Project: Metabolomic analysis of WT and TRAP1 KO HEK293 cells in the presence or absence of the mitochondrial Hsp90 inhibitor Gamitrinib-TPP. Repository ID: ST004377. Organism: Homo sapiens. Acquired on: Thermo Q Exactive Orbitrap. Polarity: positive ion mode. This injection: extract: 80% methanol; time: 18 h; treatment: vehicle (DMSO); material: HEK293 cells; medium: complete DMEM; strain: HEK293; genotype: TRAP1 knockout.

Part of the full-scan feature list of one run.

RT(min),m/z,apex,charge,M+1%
0.34,143.154,1.7e4,-,-
0.41,115.123,4.1e4,-,-
0.56,117.115,1.7e4,-,-
0.81,152.071,3.7e4,-,-
1.12,126.077,6.2e4,-,-
1.12,151.073,2.2e4,-,-
1.30,242.223,4.7e4,1,18
1.32,152.071,3.7e4,-,-
1.41,114.128,3.6e4,-,-
1.43,175.123,1.6e4,-,-
1.72,150.078,2.1e4,-,-
1.72,85.051,1.5e4,-,-
1.72,149.082,1.5e4,-,-
1.75,165.925,1.6e4,-,-
1.77,168.946,2.1e4,-,-
1.81,161.107,1.8e4,-,-
1.92,577.519,2.2e4,-,-
1.94,771.513,1.5e4,-,-
1.97,663.453,1.9e5,1,46
1.97,638.337,1.6e5,1,36
1.97,548.301,9.0e4,1,38
1.97,658.437,5.7e4,-,-
1.97,766.564,5.5e4,1,56
1.97,621.310,4.7e4,1,35
1.97,654.332,4.4e4,1,37
1.97,610.184,3.5e4,-,-
1.97,934.640,3.5e4,1,56
1.97,685.203,3.3e4,1,63
1.97,758.221,3.1e4,-,-
1.97,685.436,3.0e4,-,-
1.97,518.369,2.9e4,-,-
1.97,759.222,2.6e4,-,-
1.97,702.463,2.3e4,-,-
1.97,660.577,2.0e4,-,-
1.99,103.075,1.0e5,-,-
1.99,614.411,4.9e4,1,43
1.99,531.274,4.8e4,1,34
1.99,684.203,4.4e4,-,-
1.99,760.221,3.0e4,-,-
1.99,83.058,2.6e4,-,-
1.99,354.335,2.1e4,-,-
1.99,721.506,1.6e4,-,-
1.99,749.532,1.5e4,-,-
2.01,556.369,1.6e5,1,30
2.01,454.301,1.5e5,1,26
2.01,644.421,8.7e4,1,30
2.01,616.390,4.4e4,-,-
2.01,674.431,3.9e4,-,-
2.01,354.243,3.0e4,-,-
2.01,476.359,2.3e4,-,-
2.01,266.173,2.0e4,-,-
2.01,526.431,1.9e4,-,-
2.01,570.457,1.7e4,-,-
2.03,586.379,2.2e5,1,33
2.03,572.364,1.3e5,1,37
2.03,472.348,1.3e5,1,26
2.03,630.406,9.9e4,1,33
2.03,414.306,8.2e4,-,-
2.03,512.343,7.4e4,1,31
2.03,398.311,6.8e4,-,-
2.03,804.551,6.1e4,1,52
2.03,337.258,5.6e4,-,-
2.03,742.636,5.3e4,-,-
2.03,688.447,5.3e4,-,-
2.03,688.609,3.8e4,-,-
2.03,390.321,3.6e4,-,-
2.03,570.385,3.5e4,-,-
2.03,325.202,3.3e4,-,-
2.03,830.567,3.3e4,-,-
2.03,532.384,3.2e4,-,-
2.03,620.436,3.2e4,-,-
2.03,714.605,2.7e4,-,-
2.03,81.393,2.7e4,-,-
2.03,468.389,2.6e4,-,-
2.03,438.379,2.5e4,-,-
2.03,482.405,2.3e4,-,-
2.03,614.483,2.2e4,-,-
2.03,399.251,2.1e4,-,-
2.03,558.349,1.6e4,-,-
2.05,396.259,1.9e5,-,-
2.05,375.214,1.9e5,1,20
2.05,756.553,1.9e5,1,50
2.05,806.568,1.8e5,1,51
2.05,780.553,1.7e5,1,53
2.05,600.395,1.6e5,1,40
2.05,310.259,1.4e5,1,21
2.05,175.133,1.0e5,-,-
2.05,450.379,9.9e4,-,-
2.05,514.322,9.4e4,-,-
2.05,455.334,9.1e4,1,25
2.05,832.584,8.6e4,1,63
2.05,794.604,7.0e4,1,55
2.05,768.552,6.9e4,-,-
2.05,88.569,6.8e4,-,-
2.05,834.599,5.9e4,1,63
2.05,343.212,5.8e4,-,-
2.05,792.590,5.7e4,1,44
2.05,395.311,5.0e4,-,-
2.05,746.604,4.9e4,-,-
2.05,101.096,4.9e4,-,-
